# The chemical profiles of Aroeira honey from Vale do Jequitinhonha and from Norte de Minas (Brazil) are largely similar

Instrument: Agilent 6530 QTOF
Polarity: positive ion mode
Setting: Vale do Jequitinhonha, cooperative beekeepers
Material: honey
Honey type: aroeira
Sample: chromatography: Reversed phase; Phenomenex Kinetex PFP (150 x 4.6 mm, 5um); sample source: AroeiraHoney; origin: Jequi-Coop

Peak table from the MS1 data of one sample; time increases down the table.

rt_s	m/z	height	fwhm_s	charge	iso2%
686	273.003	1.0e3	4	-	-
686	104.107	1.0e3	17	-	-
686	330.174	9.5e2	9	-	-
686	302.995	3.4e3	5	-	-
686	177.993	2.1e3	4	-	-
686	255.089	2.0e3	4	-	-
686	365.106	1.9e3	7	-	-
686	232.066	1.9e3	5	-	-
686	375.072	1.8e3	3	-	-
686	262.977	1.7e3	5	-	-
686	369.103	1.6e3	3	-	-
686	136.074	1.4e3	5	-	-
686	247.051	1.2e3	3	-	-
686	133.099	1.1e3	12	-	-
686	250.077	1.1e3	4	-	-
686	105.037	1.1e3	5	-	-
686	320.115	1.1e3	3	-	-
686	320.934	1.1e3	4	-	-
686	384.195	1.0e3	5	-	-
686	359.168	1.0e3	3	-	-
686	140.986	9.9e2	6	-	-
687	130.064	3.6e3	5	-	-
687	150.127	1.5e3	35	-	-
687	384.189	1.3e3	6	-	-
687	337.114	1.0e3	5	-	-
687	285.126	9.8e2	7	-	-
687	365.144	9.6e2	6	-	-
687	315.156	3.4e3	10	-	-
687	273.172	2.1e3	6	-	-
687	363.112	1.9e3	36	-	-
687	299.161	1.1e3	9	-	-
687	237.106	1.1e3	9	-	-
687	277.179	1.0e3	6	-	-
687	263.057	9.7e2	4	-	-
687	394.302	9.3e2	11	-	-
688	223.093	1.2e3	10	-	-
688	251.089	1.1e3	4	-	-
688	174.090	1.0e3	6	-	-
688	349.187	9.8e2	5	-	-
688	401.158	1.1e3	3	-	-
688	309.204	9.5e2	4	-	-
689	100.956	2.0e3	19	-	-
689	109.074	1.9e3	6	-	-
689	308.086	1.6e3	8	-	-
689	383.193	1.2e3	5	-	-
689	126.967	1.0e3	13	-	-
689	211.129	9.6e2	3	-	-
689	249.107	9.6e2	9	-	-
689	151.075	9.5e2	9	-	-
689	287.149	1.2e3	8	-	-
689	216.122	1.0e3	6	-	-
690	273.169	2.6e3	6	-	-
690	230.013	1.3e3	3	-	-
690	144.101	1.0e3	29	-	-
690	144.044	1.7e3	4	-	-
690	270.087	1.4e3	6	-	-
690	350.099	1.4e3	10	-	-
690	273.099	9.9e2	3	-	-
691	118.917	2.5e3	38	-	-
691	159.081	1.4e3	9	-	-
691	374.152	9.8e2	4	-	-
692	148.112	3.8e3	111	-	-
692	198.126	1.8e3	29	-	-
692	265.023	1.1e3	6	-	-
692	348.124	1.7e3	9	-	-
692	348.087	1.6e3	13	-	-
692	170.996	1.3e3	30	-	-
692	253.139	1.2e3	5	-	-
692	163.115	9.6e2	7	-	-
692	126.964	9.4e2	4	-	-
693	163.074	2.2e3	10	-	-
693	309.123	2.0e3	12	-	-
693	110.070	1.2e3	10	-	-
693	331.106	3.9e3	4	-	-
693	384.203	3.9e3	4	-	-
693	315.150	2.9e3	4	-	-
693	410.176	1.3e3	7	-	-
693	745.423	1.0e3	5	-	-
693	392.188	1.0e3	6	-	-
693	284.148	9.6e2	4	-	-
694	171.149	3.2e3	6	-	-
694	244.942	2.1e3	144	-	-
694	172.038	1.6e3	8	-	-
694	389.110	1.5e3	2	-	-
694	339.229	1.2e3	5	-	-
694	147.043	1.2e3	5	-	-
694	296.132	1.1e3	3	-	-
694	279.120	1.1e3	3	-	-
694	155.105	1.1e3	7	-	-
694	367.129	1.0e3	6	-	-
694	311.144	9.7e2	6	-	-
694	239.126	9.3e2	5	-	-
694	207.100	9.2e2	4	-	-
694	153.090	2.5e3	6	-	-
694	235.092	2.5e3	6	-	-
694	407.122	2.3e3	6	-	-
694	212.088	2.2e3	6	-	-
694	369.063	1.5e3	14	-	-
694	261.128	1.3e3	9	-	-
694	269.133	1.3e3	8	-	-
694	339.138	1.2e3	7	-	-
694	379.282	1.2e3	5	-	-
694	363.116	1.1e3	6	-	-
695	240.138	3.0e3	6	-	-
695	609.263	3.0e3	3	1	50
695	171.102	2.8e3	5	-	-
695	135.079	2.3e3	9	-	-
695	282.112	2.2e3	5	-	-
695	213.083	2.1e3	4	-	-
695	459.128	1.9e3	6	-	-
695	157.120	1.9e3	5	-	-
695	112.954	1.7e3	43	-	-
695	441.297	1.4e3	28	-	-
695	265.103	1.3e3	6	-	-
695	641.215	1.2e3	3	-	-
695	127.073	1.2e3	35	-	-
695	441.174	1.1e3	3	-	-
695	436.185	1.1e3	4	-	-
695	327.130	1.1e3	4	-	-
695	469.078	1.1e3	4	-	-
695	475.099	9.6e2	5	-	-
695	331.167	9.6e2	4	-	-
695	143.107	9.5e2	6	-	-
695	422.170	2.6e3	2	-	-
695	505.210	2.3e3	5	-	-
695	387.188	2.0e3	5	-	-
695	325.036	1.9e3	6	-	-
695	252.109	1.8e3	8	-	-
695	453.110	1.8e3	5	-	-
695	280.133	1.7e3	6	-	-
695	443.157	1.7e3	5	-	-
695	389.188	1.6e3	3	-	-
695	513.143	1.5e3	3	-	-
695	281.135	1.4e3	9	-	-
695	647.230	1.4e3	3	-	-
695	336.110	1.2e3	10	-	-
695	481.108	1.2e3	4	-	-
695	461.185	1.1e3	3	-	-
695	237.109	1.0e3	8	-	-
695	411.178	9.7e2	3	-	-
695	216.104	9.6e2	6	-	-
695	419.186	9.5e2	4	-	-
695	251.122	9.4e2	5	-	-
695	104.106	9.3e2	6	-	-
696	153.021	2.5e3	5	-	-
696	387.191	2.4e3	7	-	-
696	365.107	1.8e3	12	-	-
696	195.068	1.4e3	6	-	-
696	477.822	1.3e3	36	-	-
696	309.087	1.2e3	6	-	-
696	268.067	1.1e3	5	-	-
696	231.052	1.1e3	6	-	-
696	391.143	1.0e3	6	-	-
696	207.029	9.8e2	4	-	-
696	257.129	3.1e3	4	-	-
696	489.232	1.5e3	5	-	-
696	423.157	1.4e3	4	-	-
696	311.010	1.2e3	7	-	-
696	352.099	1.2e3	13	-	-
696	194.072	1.2e3	5	-	-
696	306.999	1.1e3	9	-	-
696	253.141	1.1e3	9	-	-
696	693.316	1.1e3	3	-	-
696	443.800	9.3e2	24	-	-
696	247.089	9.3e2	11	-	-
697	241.119	3.2e3	5	-	-
697	445.796	2.7e3	88	-	-
697	277.099	1.7e3	6	-	-
697	270.118	1.3e3	6	-	-
697	124.990	1.3e3	10	-	-
697	209.091	1.1e3	3	-	-
697	279.088	9.8e2	6	-	-
697	152.015	9.5e2	8	-	-
697	299.159	9.5e2	12	-	-
697	229.140	2.6e3	5	-	-
697	641.334	2.2e3	4	1	-
697	361.111	1.6e3	9	-	-
697	321.124	1.5e3	12	-	-
697	478.168	1.4e3	5	-	-
697	279.092	1.3e3	7	-	-
697	137.963	1.0e3	5	-	-
697	138.100	9.6e2	5	-	-
698	349.094	2.3e3	4	-	-
698	331.109	1.5e3	14	-	-
698	195.118	1.3e3	5	-	-
698	236.163	1.0e3	3	-	-
698	289.094	1.0e3	6	-	-
698	149.056	3.2e3	5	-	-
698	257.124	3.2e3	3	-	-
698	322.104	1.5e3	5	-	-
698	221.117	1.4e3	24	-	-
698	165.055	1.2e3	23	-	-
698	105.034	1.1e3	5	-	-
699	269.098	2.1e3	5	-	-
699	135.116	2.1e3	7	-	-
699	190.085	1.5e3	3	-	-
699	373.183	1.4e3	4	-	-
699	317.116	1.2e3	12	-	-
699	379.280	1.1e3	3	-	-
699	130.063	1.0e3	3	-	-
